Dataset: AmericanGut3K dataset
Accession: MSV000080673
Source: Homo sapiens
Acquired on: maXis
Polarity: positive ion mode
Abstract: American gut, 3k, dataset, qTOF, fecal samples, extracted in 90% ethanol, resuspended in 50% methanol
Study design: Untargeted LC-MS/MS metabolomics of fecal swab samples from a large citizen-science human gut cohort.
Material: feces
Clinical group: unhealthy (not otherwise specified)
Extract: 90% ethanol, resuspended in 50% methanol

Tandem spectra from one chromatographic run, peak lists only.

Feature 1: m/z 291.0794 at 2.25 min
m/z 143.003; 7 / 159.045; 7 / 189.003; 9 / 195.056; 23 / 219.027; 7 / 221.076; 15 / 227.199; 7 / 235.072; 7 / 258.941; 9 / 273.124; 7 / 273.265; 8 / 289.091; 44 / 289.126; 16 / 291.083; 100

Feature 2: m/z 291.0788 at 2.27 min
m/z 107.068; 4 / 115.004; 8 / 177.045; 8 / 215.036; 4 / 221.073; 14 / 225.066; 6 / 233.075; 4 / 245.120; 4 / 247.086; 15 / 251.052; 4 / 251.080; 10 / 289.091; 63 / 289.155; 5 / 291.081; 100

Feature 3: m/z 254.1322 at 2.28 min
m/z 87.045; 19 / 89.061; 62 / 103.040; 100 / 119.071; 7 / 121.088; 32 / 131.070; 28 / 133.087; 71 / 147.067; 13 / 151.097; 8 / 177.114; 13 / 207.123; 66 / 208.128; 7 / 235.118; 14 / 239.149; 68

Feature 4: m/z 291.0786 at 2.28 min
m/z 133.019; 8 / 142.995; 5 / 143.032; 4 / 152.062; 5 / 159.038; 5 / 163.028; 8 / 169.041; 5 / 177.043; 12 / 189.046; 5 / 195.087; 5 / 198.796; 6 / 221.049; 5 / 235.948; 4 / 289.088; 100

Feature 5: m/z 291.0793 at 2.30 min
m/z 115.958; 5 / 146.983; 5 / 163.027; 6 / 163.984; 4 / 195.049; 4 / 197.992; 4 / 203.062; 3 / 209.124; 4 / 221.070; 5 / 239.013; 4 / 265.094; 7 / 285.081; 4 / 289.089; 100 / 291.080; 70

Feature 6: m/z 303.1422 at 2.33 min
m/z 105.070; 7 / 107.952; 10 / 149.988; 5 / 208.117; 9 / 211.858; 9 / 220.909; 7 / 226.155; 7 / 243.111; 9 / 244.891; 9 / 284.177; 6 / 292.101; 9 / 299.045; 9 / 303.141; 100

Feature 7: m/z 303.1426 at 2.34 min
m/z 95.021; 8 / 116.965; 8 / 161.809; 11 / 161.868; 7 / 165.039; 7 / 195.080; 7 / 196.901; 10 / 220.853; 9 / 256.127; 6 / 257.074; 10 / 264.258; 8 / 277.098; 7 / 298.894; 6 / 303.142; 100

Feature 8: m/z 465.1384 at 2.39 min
m/z 127.078; 3 / 133.103; 6 / 147.117; 4 / 173.023; 5 / 205.200; 5 / 237.041; 5 / 290.302; 4 / 334.917; 7 / 339.222; 3 / 340.017; 4 / 369.115; 4 / 413.024; 3 / 428.218; 7 / 465.137; 100

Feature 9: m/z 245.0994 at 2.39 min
m/z 85.029; 12 / 144.104; 27 / 162.985; 6 / 174.099; 8 / 185.079; 5 / 185.885; 5 / 187.096; 6 / 188.069; 7 / 191.056; 5 / 228.107; 11 / 231.021; 7 / 245.100; 100

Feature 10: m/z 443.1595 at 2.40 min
m/z 185.127; 7 / 221.150; 9 / 274.190; 7 / 283.036; 7 / 316.126; 11 / 324.878; 10 / 349.182; 51 / 351.197; 8 / 364.157; 9 / 371.422; 9 / 379.191; 19 / 385.114; 7 / 441.153; 11 / 443.155; 100

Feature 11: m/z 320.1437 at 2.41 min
m/z 98.976; 14 / 123.046; 10 / 125.034; 13 / 155.069; 12 / 231.083; 13 / 251.889; 15 / 267.129; 10 / 275.113; 49 / 287.290; 17 / 303.144; 48 / 312.989; 10 / 318.119; 14 / 318.158; 13 / 320.141; 100

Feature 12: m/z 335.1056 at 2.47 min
m/z 145.019; 3 / 163.029; 3 / 177.045; 2 / 189.043; 2 / 207.052; 3 / 233.070; 4 / 251.077; 3 / 265.111; 3 / 275.109; 16 / 276.119; 3 / 277.098; 4 / 333.116; 100 / 335.103; 54

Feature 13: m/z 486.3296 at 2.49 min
m/z 86.097; 9 / 100.080; 5 / 168.101; 19 / 182.081; 7 / 185.128; 10 / 200.091; 5 / 267.132; 4 / 285.144; 7 / 287.247; 8 / 288.245; 5 / 302.204; 13 / 369.252; 13 / 393.203; 4 / 486.330; 100

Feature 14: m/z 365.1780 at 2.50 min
m/z 188.071; 6 / 188.988; 5 / 200.053; 4 / 300.026; 4 / 303.128; 7 / 306.161; 4 / 317.161; 5 / 321.127; 7 / 343.068; 6 / 347.168; 46 / 349.354; 5 / 363.124; 11 / 363.164; 73 / 365.179; 100

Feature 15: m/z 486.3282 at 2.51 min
m/z 86.098; 7 / 154.085; 6 / 167.119; 6 / 168.104; 12 / 182.081; 8 / 185.131; 15 / 200.092; 6 / 267.141; 8 / 302.211; 8 / 369.248; 15 / 384.205; 9 / 393.210; 28 / 424.233; 7 / 486.326; 100

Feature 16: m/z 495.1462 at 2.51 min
m/z 113.063; 6 / 142.939; 7 / 153.080; 6 / 173.027; 5 / 181.057; 8 / 216.091; 5 / 275.082; 6 / 276.164; 6 / 375.204; 15 / 376.208; 6 / 378.936; 5 / 389.919; 5 / 443.541; 6 / 495.148; 100

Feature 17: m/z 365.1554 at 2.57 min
m/z 135.001; 2 / 183.077; 2 / 189.039; 2 / 200.098; 2 / 201.179; 2 / 215.086; 2 / 233.071; 4 / 249.120; 3 / 275.108; 2 / 305.154; 2 / 306.147; 2 / 359.251; 2 / 363.163; 73 / 365.155; 100

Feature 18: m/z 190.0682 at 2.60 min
m/z 91.026; 1 / 126.044; 8 / 130.050; 1 / 139.053; 8 / 145.018; 2 / 146.044; 2 / 148.058; 4 / 159.051; 1 / 161.015; 1 / 161.066; 23 / 163.021; 2 / 168.053; 3 / 177.038; 1 / 190.069; 100

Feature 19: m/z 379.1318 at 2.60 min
m/z 207.059; 3 / 221.067; 2 / 233.073; 4 / 247.084; 2 / 251.079; 4 / 261.134; 3 / 265.096; 3 / 277.095; 6 / 291.112; 2 / 319.138; 21 / 321.125; 6 / 377.142; 100 / 379.132; 91

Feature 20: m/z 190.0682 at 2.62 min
m/z 126.044; 4 / 133.020; 2 / 139.054; 11 / 145.021; 4 / 146.037; 2 / 148.057; 5 / 152.057; 2 / 155.049; 3 / 159.040; 3 / 161.065; 26 / 163.030; 4 / 168.054; 2 / 177.060; 2 / 190.068; 100

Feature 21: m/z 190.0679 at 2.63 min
m/z 117.038; 6 / 126.043; 3 / 130.079; 3 / 133.063; 2 / 133.102; 3 / 135.048; 3 / 137.045; 3 / 139.052; 17 / 140.052; 4 / 148.058; 5 / 161.067; 16 / 178.987; 2 / 190.068; 100

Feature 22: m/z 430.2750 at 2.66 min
m/z 86.099; 12 / 128.108; 47 / 145.133; 26 / 168.103; 68 / 185.128; 42 / 186.113; 29 / 203.140; 37 / 227.141; 98 / 228.143; 17 / 267.134; 25 / 285.145; 100 / 286.147; 13 / 411.261; 18 / 430.273; 51

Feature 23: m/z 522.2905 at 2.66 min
m/z 149.098; 4 / 223.060; 4 / 237.978; 4 / 300.126; 4 / 351.195; 4 / 393.214; 5 / 432.260; 4 / 437.231; 4 / 450.264; 5 / 457.086; 5 / 466.029; 4 / 505.244; 15 / 520.235; 7 / 522.291; 100

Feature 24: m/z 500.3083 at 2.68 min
m/z 160.003; 11 / 167.116; 17 / 172.059; 15 / 227.142; 23 / 228.138; 11 / 239.077; 12 / 274.177; 12 / 329.254; 11 / 356.183; 46 / 357.185; 14 / 404.770; 11 / 411.258; 34 / 486.267; 11 / 500.308; 100

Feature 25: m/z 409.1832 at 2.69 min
m/z 349.183; 9 / 407.189; 83 / 409.183; 100

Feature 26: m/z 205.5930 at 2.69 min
m/z 100.990; 6 / 113.947; 6 / 126.041; 11 / 139.051; 11 / 145.016; 17 / 152.064; 6 / 152.171; 5 / 160.060; 6 / 161.065; 65 / 163.028; 40 / 174.073; 7 / 182.101; 6 / 183.079; 100 / 189.045; 26

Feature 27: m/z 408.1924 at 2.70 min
m/z 349.183; 54 / 350.188; 10 / 408.193; 100

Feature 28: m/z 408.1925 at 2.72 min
m/z 349.183; 58 / 350.186; 9 / 408.192; 100

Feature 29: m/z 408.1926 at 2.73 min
m/z 349.183; 53 / 350.188; 9 / 408.193; 100

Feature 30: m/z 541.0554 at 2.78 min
m/z 92.051; 3 / 108.043; 3 / 116.027; 4 / 156.013; 52 / 157.016; 5 / 158.007; 3 / 177.977; 3 / 227.104; 3 / 271.032; 100 / 272.035; 13 / 273.032; 7 / 411.260; 6

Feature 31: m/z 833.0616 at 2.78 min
m/z 293.013; 100 / 294.016; 20 / 295.016; 5 / 311.028; 4 / 563.028; 14 / 564.040; 6 / 565.043; 5

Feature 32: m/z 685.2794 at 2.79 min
m/z 89.060; 12 / 133.085; 23 / 156.010; 8 / 177.114; 14 / 221.140; 4 / 265.161; 3 / 271.031; 10 / 273.029; 3 / 327.199; 3 / 371.220; 2 / 415.255; 100 / 416.256; 22 / 417.257; 5 / 669.312; 2

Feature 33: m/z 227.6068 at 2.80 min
m/z 89.059; 11 / 126.045; 9 / 139.054; 11 / 145.018; 34 / 148.057; 10 / 161.066; 45 / 163.028; 16 / 174.073; 15 / 183.078; 42 / 186.955; 5 / 189.046; 34 / 205.091; 100 / 207.053; 21 / 225.067; 8

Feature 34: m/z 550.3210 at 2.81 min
m/z 168.103; 5 / 185.129; 2 / 248.078; 1 / 267.129; 1 / 281.084; 1 / 318.086; 1 / 351.107; 1 / 351.221; 1 / 351.242; 1 / 352.237; 1 / 369.248; 2 / 415.246; 1 / 532.314; 3 / 550.321; 100

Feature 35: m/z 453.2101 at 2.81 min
m/z 393.210; 13 / 394.213; 2 / 451.215; 100 / 453.215; 7

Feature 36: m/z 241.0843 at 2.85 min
m/z 103.041; 5 / 139.052; 15 / 146.044; 12 / 159.047; 5 / 161.065; 18 / 168.056; 28 / 177.042; 4 / 181.063; 9 / 183.079; 11 / 190.071; 9 / 203.076; 20 / 212.082; 14 / 218.084; 5 / 241.085; 100

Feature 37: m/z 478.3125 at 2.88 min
m/z 87.045; 2 / 89.061; 36 / 133.086; 39 / 134.090; 3 / 177.113; 22 / 221.139; 7 / 265.165; 4 / 371.227; 3 / 415.254; 4 / 459.281; 100 / 460.284; 25 / 461.286; 5 / 476.307; 53 / 478.313; 3

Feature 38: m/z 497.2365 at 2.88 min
m/z 131.003; 1 / 135.117; 1 / 185.130; 1 / 289.133; 1 / 351.064; 1 / 419.147; 1 / 495.242; 45 / 497.236; 100

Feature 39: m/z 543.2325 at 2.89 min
m/z 189.044; 5 / 207.051; 12 / 233.068; 10 / 251.077; 15 / 277.100; 7 / 303.115; 7 / 321.119; 5 / 459.294; 7 / 497.228; 100 / 498.233; 28 / 499.226; 9 / 523.270; 23 / 541.217; 5 / 541.278; 66

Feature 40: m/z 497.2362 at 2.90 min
m/z 437.235; 12 / 495.242; 100 / 497.237; 77

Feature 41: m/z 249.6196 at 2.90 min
m/z 89.059; 13 / 120.049; 6 / 127.045; 5 / 139.050; 9 / 145.018; 12 / 161.064; 25 / 163.026; 14 / 183.078; 39 / 189.043; 22 / 196.085; 9 / 205.091; 47 / 207.055; 33 / 227.105; 100 / 233.071; 47

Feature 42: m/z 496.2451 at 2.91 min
m/z 437.236; 49 / 438.241; 9 / 496.245; 100

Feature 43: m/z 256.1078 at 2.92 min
m/z 139.053; 11 / 159.050; 8 / 161.064; 15 / 168.056; 9 / 174.074; 9 / 183.079; 21 / 196.087; 7 / 203.075; 6 / 205.092; 30 / 207.059; 6 / 225.088; 6 / 227.105; 16 / 233.071; 9 / 256.108; 100

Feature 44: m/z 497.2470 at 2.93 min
m/z 437.237; 12 / 438.240; 3 / 495.241; 100 / 497.246; 5

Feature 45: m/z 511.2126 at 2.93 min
m/z 393.211; 5 / 451.216; 16 / 452.217; 3 / 509.220; 100 / 511.216; 11

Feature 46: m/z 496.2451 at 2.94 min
m/z 437.236; 53 / 438.239; 14 / 496.245; 100

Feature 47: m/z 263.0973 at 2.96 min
m/z 146.044; 13 / 159.051; 9 / 168.054; 17 / 181.062; 7 / 183.079; 13 / 190.072; 9 / 195.056; 7 / 203.076; 14 / 205.093; 7 / 207.059; 9 / 212.081; 8 / 225.088; 14 / 234.094; 15 / 263.098; 100

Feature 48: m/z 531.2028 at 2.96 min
m/z 103.037; 3 / 133.085; 3 / 163.030; 2 / 219.082; 3 / 284.129; 2 / 310.157; 3 / 413.138; 2 / 473.196; 34 / 474.204; 5 / 523.340; 3 / 528.299; 15 / 529.200; 4 / 529.296; 4 / 531.204; 100

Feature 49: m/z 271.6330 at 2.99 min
m/z 89.061; 23 / 145.018; 34 / 161.064; 29 / 163.027; 37 / 174.073; 20 / 183.079; 32 / 189.044; 25 / 196.087; 33 / 207.053; 38 / 218.097; 14 / 227.105; 50 / 233.069; 53 / 249.117; 100 / 251.082; 33

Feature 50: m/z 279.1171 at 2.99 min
m/z 116.967; 24 / 138.032; 41 / 143.001; 14 / 147.039; 55 / 160.046; 26 / 181.063; 15 / 204.073; 19 / 205.022; 15 / 226.086; 15 / 233.071; 15 / 234.073; 18 / 256.106; 14 / 263.052; 15 / 279.118; 100

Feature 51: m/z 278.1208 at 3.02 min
m/z 139.053; 6 / 152.059; 5 / 159.049; 6 / 161.066; 8 / 183.078; 7 / 196.088; 5 / 205.093; 12 / 207.054; 5 / 218.101; 6 / 225.090; 5 / 227.108; 9 / 233.072; 7 / 249.117; 7 / 278.122; 100

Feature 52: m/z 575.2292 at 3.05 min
m/z 87.044; 4 / 103.041; 5 / 131.068; 3 / 133.085; 5 / 237.068; 3 / 517.227; 23 / 518.227; 7 / 534.263; 4 / 555.236; 5 / 571.320; 17 / 572.221; 9 / 572.324; 100 / 573.324; 13 / 575.231; 88

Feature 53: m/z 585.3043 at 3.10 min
m/z 525.289; 14 / 526.291; 3 / 583.294; 100 / 585.297; 6

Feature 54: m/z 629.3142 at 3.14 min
m/z 116.054; 1 / 211.079; 1 / 270.139; 1 / 305.085; 1 / 315.161; 1 / 315.659; 3 / 322.152; 1 / 397.943; 1 / 569.313; 1 / 583.305; 1 / 626.297; 1 / 627.246; 1 / 627.322; 31 / 629.315; 100

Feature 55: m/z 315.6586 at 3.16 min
m/z 89.061; 14 / 161.064; 13 / 163.027; 13 / 166.091; 9 / 189.042; 12 / 196.087; 12 / 207.052; 11 / 218.096; 8 / 233.070; 22 / 251.080; 27 / 271.129; 9 / 277.096; 23 / 293.144; 28 / 315.659; 100

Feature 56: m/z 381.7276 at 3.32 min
m/z 89.060; 100 / 124.082; 12 / 133.087; 84 / 144.077; 43 / 166.091; 62 / 177.112; 29 / 188.104; 53 / 210.116; 28 / 221.140; 17 / 232.130; 17 / 254.142; 12 / 277.096; 11 / 373.214; 42 / 373.721; 10

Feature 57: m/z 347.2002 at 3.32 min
m/z 80.055; 27 / 87.045; 8 / 89.061; 100 / 103.040; 41 / 103.076; 17 / 124.081; 23 / 133.086; 60 / 153.022; 9 / 155.101; 47 / 164.103; 11 / 177.113; 58 / 199.125; 27 / 207.123; 8 / 221.138; 21

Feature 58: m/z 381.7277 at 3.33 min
m/z 89.060; 100 / 133.087; 71 / 144.078; 38 / 166.091; 47 / 177.112; 42 / 188.104; 55 / 210.117; 32 / 221.139; 17 / 232.130; 25 / 254.144; 14 / 362.224; 10 / 362.729; 10 / 373.216; 44 / 373.717; 17

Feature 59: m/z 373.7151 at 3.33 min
m/z 89.061; 100 / 90.065; 6 / 102.068; 4 / 103.039; 5 / 133.087; 67 / 144.078; 55 / 166.091; 50 / 173.082; 5 / 177.114; 28 / 178.119; 7 / 188.106; 32 / 210.118; 16 / 221.139; 6 / 232.131; 11

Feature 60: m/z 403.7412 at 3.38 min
m/z 89.060; 100 / 133.087; 89 / 144.078; 40 / 166.091; 47 / 177.114; 48 / 188.103; 50 / 210.117; 38 / 221.140; 24 / 232.131; 25 / 254.143; 17 / 384.240; 21 / 384.742; 10 / 395.227; 63 / 395.730; 20
